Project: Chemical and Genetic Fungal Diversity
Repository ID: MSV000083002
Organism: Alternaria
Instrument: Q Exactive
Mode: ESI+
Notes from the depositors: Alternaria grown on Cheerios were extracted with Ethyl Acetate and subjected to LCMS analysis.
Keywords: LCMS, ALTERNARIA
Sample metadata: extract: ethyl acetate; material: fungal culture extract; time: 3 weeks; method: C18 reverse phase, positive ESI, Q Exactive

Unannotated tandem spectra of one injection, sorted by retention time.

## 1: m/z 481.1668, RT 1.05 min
(136.0616, 13)
(152.0564, 89)
(223.0055, 7)
(237.0730, 83)
(249.0728, 12)
(253.0379, 9)
(255.9908, 12)
(267.0835, 100)
(268.0873, 11)
(269.0099, 11)
(272.0798, 36)
(285.0739, 12)
(290.0910, 10)
(303.0850, 26)
(310.0020, 12)
(348.1293, 49)
(349.1317, 14)
(352.1064, 10)

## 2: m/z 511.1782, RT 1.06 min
(111.0440, 8)
(139.0368, 6)
(177.0548, 4)
(222.9689, 4)
(223.0045, 5)
(249.0729, 12)
(254.9956, 3)
(267.0836, 100)
(268.0867, 6)
(285.0751, 7)
(303.0856, 14)
(383.1114, 6)

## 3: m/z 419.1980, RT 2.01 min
(121.0283, 8)
(161.0539, 9)
(193.0811, 4)
(205.0806, 57)
(237.1065, 17)
(249.1067, 100)
(250.1095, 6)
(419.1987, 16)

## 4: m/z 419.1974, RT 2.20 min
(161.0541, 6)
(193.0806, 4)
(205.0805, 49)
(237.1066, 16)
(249.1066, 100)
(250.1095, 6)
(419.1983, 17)

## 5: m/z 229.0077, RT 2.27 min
(62.9818, 3)
(103.0153, 17)
(104.9922, 100)
(121.0283, 6)
(147.0050, 54)
(179.0702, 4)
(229.0079, 46)

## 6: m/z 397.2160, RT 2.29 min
(95.0493, 6)
(121.0282, 27)
(139.0726, 33)
(141.0881, 19)
(151.0725, 41)
(153.0880, 69)
(165.0881, 90)
(171.0991, 6)
(181.0830, 29)
(183.0988, 56)
(193.0829, 8)
(195.0986, 100)
(196.0966, 6)
(198.1123, 6)
(200.1029, 5)
(215.1244, 7)
(227.1247, 39)
(333.1636, 52)

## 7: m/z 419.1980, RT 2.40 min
(121.0280, 5)
(161.0541, 8)
(205.0805, 15)
(219.0800, 3)
(237.1064, 5)
(249.1066, 100)
(250.1093, 6)
(327.1334, 9)
(419.2009, 10)

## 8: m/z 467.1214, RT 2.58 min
(56.9656, 7)
(199.0274, 3)
(201.0434, 8)
(207.0322, 3)
(209.0116, 14)
(225.0432, 3)
(227.0223, 100)
(228.0259, 5)
(239.0219, 4)
(245.0329, 34)
(250.0385, 7)
(251.0218, 5)
(257.0327, 4)
(265.0377, 6)
(283.0485, 18)
(403.0686, 4)
(435.0949, 13)
(467.1184, 29)

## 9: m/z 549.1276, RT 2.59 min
(201.0431, 4)
(209.0114, 11)
(227.0223, 100)
(228.0258, 5)
(245.0329, 36)
(250.0383, 6)
(379.0692, 70)
(380.0724, 7)

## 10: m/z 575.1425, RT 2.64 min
(201.0431, 4)
(209.0114, 10)
(227.0222, 100)
(228.0255, 4)
(245.0328, 35)
(250.0382, 7)
(379.0690, 63)
(380.0726, 6)
(405.0843, 5)

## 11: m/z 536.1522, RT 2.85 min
(97.0259, 19)
(119.0491, 6)
(137.0575, 3)
(146.0211, 9)
(161.0206, 7)
(173.0209, 3)
(189.0155, 3)
(217.0467, 16)
(219.0624, 62)
(220.0646, 3)
(235.0573, 88)
(236.0608, 5)
(296.0884, 6)
(314.0995, 4)
(413.1198, 52)
(414.1231, 6)
(492.1613, 5)
(536.1514, 100)

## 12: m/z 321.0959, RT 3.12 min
(69.0335, 3)
(97.0283, 68)
(124.0391, 15)
(151.0387, 100)
(152.0421, 5)
(165.0543, 20)
(177.0544, 3)
(179.0693, 5)
(201.0542, 4)
(205.0492, 7)
(205.0853, 3)
(206.0570, 7)
(207.0648, 35)
(233.0804, 5)
(285.0751, 11)
(298.0367, 4)
(303.0855, 22)
(321.0944, 83)

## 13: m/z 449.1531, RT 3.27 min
(116.1069, 5)
(223.0686, 100)
(224.0717, 5)
(237.0726, 5)
(249.0729, 18)
(449.1471, 95)

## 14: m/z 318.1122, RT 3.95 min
(124.0391, 3)
(127.1115, 4)
(148.0753, 8)
(179.1063, 7)
(181.0855, 6)
(197.1168, 10)
(213.1269, 4)
(236.0572, 4)
(247.1689, 6)
(254.0691, 12)
(265.1794, 5)
(272.0801, 100)
(273.0837, 7)
(277.0858, 4)
(278.0497, 5)
(283.1895, 8)
(290.0905, 28)
(295.0957, 19)

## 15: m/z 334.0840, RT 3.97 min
(121.0282, 6)
(130.0649, 35)
(133.0645, 6)
(158.9735, 8)
(176.9841, 4)
(177.0905, 9)
(194.1173, 3)
(234.1483, 10)
(252.0298, 7)
(270.0418, 61)
(271.0448, 5)
(288.0522, 68)
(289.0547, 5)
(293.0576, 100)
(294.0607, 9)
(311.0681, 23)
(334.0843, 21)

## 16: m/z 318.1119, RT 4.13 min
(124.0394, 3)
(186.0740, 4)
(236.0577, 4)
(254.0693, 11)
(272.0800, 100)
(273.0833, 6)
(277.0841, 5)
(278.0495, 4)
(290.0906, 30)
(295.0959, 21)

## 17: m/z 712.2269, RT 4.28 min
(336.0033, 17)
(345.0158, 7)
(374.0549, 5)
(392.0655, 100)
(393.0683, 12)
(448.1281, 94)
(449.1312, 14)

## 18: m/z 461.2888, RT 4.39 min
(67.0543, 23)
(85.0647, 100)
(95.0490, 26)
(95.0854, 15)
(113.0595, 90)
(123.0802, 18)
(265.1583, 36)
(283.1688, 68)
(295.2048, 22)
(313.2155, 38)
(367.2260, 29)
(385.2362, 18)
(389.2462, 16)
(407.2569, 55)
(425.2675, 78)
(443.2782, 80)
(444.2821, 14)
(461.2957, 63)

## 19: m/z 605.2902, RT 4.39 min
(69.0335, 3)
(84.0807, 12)
(129.0544, 3)
(156.1016, 5)
(165.0755, 3)
(168.1016, 22)
(170.1173, 3)
(196.0965, 4)
(208.0026, 3)
(239.1751, 4)
(267.1699, 77)
(268.1731, 6)
(295.1646, 100)
(296.1677, 8)
(313.1753, 5)
(323.1594, 15)
(341.1700, 3)
(605.2989, 6)

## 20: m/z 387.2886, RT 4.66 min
(81.0697, 87)
(93.0698, 58)
(95.0854, 97)
(105.0698, 43)
(107.0854, 65)
(109.1011, 74)
(119.0854, 50)
(121.1010, 66)
(133.1010, 48)
(135.1167, 53)
(145.1010, 34)
(147.1167, 45)
(149.1323, 38)
(159.1164, 36)
(161.1322, 58)
(165.0909, 34)
(369.2783, 88)
(387.2925, 100)

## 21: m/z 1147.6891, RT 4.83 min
(435.2658, 3)
(453.2737, 5)
(463.2578, 5)
(479.2526, 14)
(565.3254, 4)
(593.3204, 100)
(594.3234, 16)

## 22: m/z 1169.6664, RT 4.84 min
(309.1089, 13)
(337.1038, 12)
(365.2036, 13)
(422.1924, 5)
(450.1873, 4)
(474.2926, 15)
(479.2526, 4)
(492.3031, 4)
(501.2347, 100)
(502.2377, 12)
(519.2454, 9)
(529.2296, 15)
(577.3552, 5)
(593.3206, 12)
(615.3051, 10)
(615.3862, 3)
(1169.6704, 94)

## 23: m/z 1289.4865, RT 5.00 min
(208.0025, 14)
(300.0283, 7)
(302.0440, 6)
(344.0543, 12)
(360.0493, 13)
(402.0974, 6)
(418.0908, 9)
(420.0703, 8)
(460.1015, 23)
(462.1173, 11)
(478.1120, 13)
(520.1227, 13)
(560.1535, 6)
(578.1640, 12)
(647.1851, 70)
(648.1881, 7)
(705.2262, 100)
(706.2289, 13)

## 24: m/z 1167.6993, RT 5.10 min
(588.3352, 100)
(589.3381, 14)
(602.3506, 93)
(603.3539, 14)

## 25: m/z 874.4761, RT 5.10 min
(100.1119, 4)
(319.1985, 4)
(324.1883, 8)
(378.2351, 6)
(534.3254, 15)
(562.3199, 4)
(648.3923, 100)
(649.3953, 22)
(874.4752, 73)

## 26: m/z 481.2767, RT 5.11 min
(70.0651, 1)
(95.0854, 1)
(140.1066, 1)
(157.0966, 1)
(194.1172, 2)
(319.2239, 2)
(323.2327, 1)
(361.2343, 1)
(379.2445, 9)
(380.2482, 1)
(419.2759, 22)
(420.2795, 4)
(437.2856, 1)
(441.2572, 1)
(453.3069, 1)
(463.2615, 1)
(481.2765, 100)

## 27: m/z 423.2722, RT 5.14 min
(81.0698, 46)
(93.0698, 46)
(95.0854, 53)
(107.0854, 51)
(109.1011, 33)
(119.0854, 34)
(121.1010, 45)
(133.1011, 35)
(135.1166, 37)
(159.1165, 36)
(161.1322, 47)
(173.1322, 34)
(341.2469, 72)
(359.2577, 40)
(369.2418, 40)
(387.2523, 83)
(405.2660, 53)
(423.2784, 100)

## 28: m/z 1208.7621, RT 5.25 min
(601.4036, 3)
(602.3502, 100)
(603.3536, 12)
(629.3966, 80)
(630.3997, 11)

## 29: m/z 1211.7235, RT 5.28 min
(602.3505, 62)
(603.3535, 15)
(604.3608, 6)
(614.3497, 6)
(630.4003, 3)
(632.3599, 100)
(633.3629, 16)

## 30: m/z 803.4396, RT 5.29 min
(100.1119, 8)
(212.1282, 4)
(234.1095, 4)
(251.1362, 8)
(252.1200, 11)
(319.1982, 5)
(360.2248, 3)
(365.2037, 100)
(366.2068, 11)
(376.2195, 15)
(430.3029, 16)
(474.2929, 75)
(475.2958, 11)
(492.3033, 23)
(493.3062, 4)
(577.3553, 14)
(803.4385, 79)

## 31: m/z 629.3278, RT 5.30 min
(134.0962, 2)
(159.0412, 1)
(162.0909, 2)
(190.0860, 1)
(309.1583, 1)
(324.6664, 2)
(325.1686, 2)
(325.6697, 1)
(394.1227, 1)
(395.1300, 2)
(396.1354, 1)
(407.2550, 1)
(425.2651, 5)
(426.2671, 1)
(601.3099, 1)
(601.4103, 3)
(629.3198, 100)

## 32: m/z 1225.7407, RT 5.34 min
(602.3506, 100)
(603.3538, 17)
(646.3761, 16)

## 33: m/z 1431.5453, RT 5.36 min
(208.0024, 9)
(229.0278, 4)
(300.0282, 3)
(342.0385, 5)
(344.0542, 10)
(356.0905, 27)
(444.1062, 24)
(460.1012, 14)
(485.1331, 4)
(504.1275, 14)
(520.1222, 7)
(602.1641, 3)
(620.1739, 4)
(747.2364, 100)
(748.2385, 14)

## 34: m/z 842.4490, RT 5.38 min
(100.1119, 5)
(121.0647, 2)
(197.0896, 3)
(212.1279, 3)
(319.1989, 6)
(324.1883, 8)
(355.1645, 3)
(365.2024, 3)
(378.2354, 5)
(419.1726, 4)
(420.1791, 3)
(474.2928, 3)
(534.3248, 14)
(535.3254, 3)
(562.3175, 3)
(648.3921, 53)
(649.3946, 13)
(842.4488, 100)

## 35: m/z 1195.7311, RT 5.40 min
(588.3721, 3)
(602.3510, 100)
(603.3542, 13)
(616.3655, 92)
(617.3685, 13)

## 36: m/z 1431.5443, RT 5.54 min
(208.0022, 10)
(229.0276, 4)
(284.0331, 3)
(300.0279, 3)
(342.0381, 5)
(344.0538, 10)
(356.0901, 27)
(384.0850, 3)
(386.0640, 3)
(444.1057, 24)
(460.1007, 13)
(504.1270, 14)
(520.1217, 7)
(620.1730, 4)
(747.2355, 100)
(748.2374, 12)

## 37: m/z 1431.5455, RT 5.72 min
(208.0023, 7)
(342.0385, 4)
(344.0541, 9)
(356.0905, 23)
(444.1061, 21)
(460.1011, 11)
(485.1329, 4)
(504.1274, 14)
(520.1223, 6)
(545.1541, 3)
(620.1736, 3)
(747.2363, 100)
(748.2383, 14)

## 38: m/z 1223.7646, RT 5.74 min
(616.3651, 100)
(617.3681, 14)
(630.3802, 53)
(631.3835, 7)

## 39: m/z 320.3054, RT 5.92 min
(56.0497, 4)
(60.0445, 100)
(61.0479, 15)
(265.2715, 4)
(271.2820, 4)
(283.2819, 23)
(284.2853, 5)
(301.2923, 22)
(302.2953, 5)
(320.3055, 14)

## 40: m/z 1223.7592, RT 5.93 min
(164.1067, 8)
(192.1015, 9)
(193.1052, 3)
(220.0962, 3)
(424.2301, 3)
(616.3657, 100)
(617.3658, 16)
(630.3812, 70)
(631.3845, 11)

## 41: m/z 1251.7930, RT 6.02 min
(630.3811, 94)
(631.3844, 14)
(644.3965, 100)
(645.3995, 15)

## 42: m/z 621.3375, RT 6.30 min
(81.0333, 3)
(159.0415, 1)
(219.0623, 11)
(387.1398, 1)
(425.2650, 22)
(426.2686, 3)
(466.2914, 1)
(621.3373, 100)

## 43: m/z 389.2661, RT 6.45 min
(67.0543, 35)
(69.0698, 17)
(81.0698, 63)
(93.0698, 28)
(95.0490, 29)
(95.0854, 86)
(105.0697, 16)
(107.0854, 32)
(109.1011, 44)
(119.0853, 15)
(121.1010, 32)
(135.1167, 30)
(139.0388, 100)
(145.1009, 15)
(153.0544, 18)
(319.2052, 17)
(329.2467, 23)
(371.2565, 42)

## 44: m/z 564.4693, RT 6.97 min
(86.0962, 2)
(124.9995, 1)
(184.0730, 29)
(310.2458, 4)
(422.3705, 3)
(564.4692, 100)

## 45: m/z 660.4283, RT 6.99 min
(86.0962, 2)
(89.0594, 2)
(133.0856, 1)
(184.0730, 14)
(324.1884, 2)
(331.2351, 2)
(377.2404, 7)
(444.3186, 5)
(490.3241, 20)
(491.3273, 2)
(515.3554, 3)
(561.3606, 37)
(562.3636, 6)
(660.4288, 100)

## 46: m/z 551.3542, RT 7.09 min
(86.0962, 5)
(124.9995, 2)
(184.0730, 60)
(184.1692, 14)
(185.0766, 5)
(185.1726, 2)
(465.2447, 2)
(551.3546, 100)

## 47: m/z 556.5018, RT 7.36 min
(72.0807, 3)
(98.0599, 3)
(168.1380, 4)
(186.1485, 79)
(187.1517, 4)
(200.1642, 11)
(354.3357, 6)
(556.5031, 100)

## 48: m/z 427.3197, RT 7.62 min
(69.0699, 100)
(81.0698, 34)
(83.0854, 40)
(95.0854, 45)
(107.0853, 39)
(109.1010, 28)
(119.0855, 24)
(121.1010, 26)
(133.1010, 25)
(147.1166, 22)
(159.1166, 50)
(177.1271, 23)
(267.1737, 26)
(271.2053, 31)
(349.2518, 56)
(367.2621, 71)
(409.3102, 49)
(427.3234, 76)

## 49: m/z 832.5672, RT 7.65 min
(184.0731, 17)
(507.2706, 100)
(508.2738, 17)

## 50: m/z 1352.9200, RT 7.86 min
(100.1119, 24)
(186.1485, 7)
(196.1329, 40)
(200.1641, 15)
(210.1484, 100)
(211.1517, 5)
(214.1432, 23)
(228.1589, 45)
(314.1954, 10)
(328.2108, 14)
(441.2946, 8)
(455.3102, 3)
(541.3472, 14)
(555.3618, 5)
(668.4459, 86)
(669.4497, 13)

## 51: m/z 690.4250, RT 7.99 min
(86.0962, 4)
(124.9995, 1)
(184.0730, 45)
(210.1484, 1)
(232.1302, 3)
(336.1772, 6)
(350.1927, 11)
(563.3283, 4)
(577.3444, 1)
(690.4266, 100)

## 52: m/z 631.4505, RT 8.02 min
(335.2186, 5)
(337.2344, 25)
(353.2290, 100)
(354.2323, 9)
(613.4363, 4)
(631.4470, 57)

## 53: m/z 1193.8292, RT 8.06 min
(100.1117, 30)
(200.1640, 16)
(210.1481, 100)
(211.1514, 5)
(228.1586, 43)
(328.2105, 12)
(455.3099, 4)
(555.3615, 7)
(682.4599, 20)
(683.4634, 3)

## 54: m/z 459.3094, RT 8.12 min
(57.0701, 11)
(69.0699, 53)
(81.0698, 27)
(83.0854, 20)
(93.0697, 14)
(95.0854, 26)
(107.0854, 17)
(109.1010, 18)
(121.1010, 16)
(123.1166, 12)
(125.1323, 12)
(135.1166, 14)
(149.1322, 51)
(191.1064, 20)
(219.2102, 11)
(315.2310, 100)
(316.2345, 13)
(459.3059, 95)

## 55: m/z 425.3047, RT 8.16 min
(57.0701, 18)
(69.0699, 100)
(81.0698, 21)
(83.0854, 35)
(93.0698, 14)
(95.0854, 21)
(107.0854, 21)
(109.1010, 17)
(121.1010, 13)
(123.1167, 18)
(186.1037, 19)
(189.0908, 33)
(231.1374, 13)
(265.1583, 12)
(283.1688, 17)
(326.2682, 20)
(407.2933, 37)
(408.2977, 12)

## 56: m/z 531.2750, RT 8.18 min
(119.0854, 100)
(120.0887, 4)
(133.0646, 13)
(217.0468, 7)
(218.0501, 4)
(249.0730, 30)
(250.0763, 20)
(251.0780, 4)
(498.2897, 4)

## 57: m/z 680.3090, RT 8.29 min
(184.0730, 11)
(199.1324, 19)
(227.2001, 22)
(336.0756, 9)
(364.0706, 12)
(412.1559, 35)
(421.1413, 13)
(438.1433, 24)
(440.1883, 11)
(442.2035, 9)
(448.1273, 9)
(465.1309, 100)
(466.1339, 12)
(483.2052, 10)
(609.2599, 81)
(610.2633, 18)
(637.2919, 25)
(680.3084, 39)

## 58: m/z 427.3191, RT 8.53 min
(57.0701, 21)
(69.0698, 100)
(81.0698, 25)
(83.0854, 35)
(95.0854, 27)
(97.0647, 18)
(107.0853, 21)
(109.1010, 22)
(151.0751, 20)
(161.1322, 17)
(167.0700, 16)
(169.0492, 22)
(191.1064, 17)
(195.0649, 31)
(241.0701, 24)
(349.2518, 34)
(367.2618, 39)
(409.3106, 19)

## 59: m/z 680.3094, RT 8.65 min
(288.0522, 9)
(336.0754, 9)
(364.0709, 14)
(412.1561, 34)
(421.1411, 14)
(438.1436, 23)
(440.1883, 10)
(442.2034, 9)
(447.1173, 8)
(448.1270, 9)
(465.1310, 100)
(466.1335, 13)
(483.2060, 9)
(485.2215, 8)
(609.2600, 92)
(610.2635, 22)
(637.2918, 28)
(680.3146, 42)

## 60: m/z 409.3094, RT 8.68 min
(57.0701, 18)
(69.0698, 100)
(81.0697, 9)
(83.0854, 32)
(95.0854, 8)
(107.0853, 5)
(109.1010, 9)
(123.1166, 6)
(125.1322, 27)
(155.0852, 5)
(171.1164, 7)
(183.1166, 6)
(249.1632, 7)
(265.1582, 7)
(267.1737, 13)
(284.1762, 5)
(391.2974, 9)
(409.3066, 52)
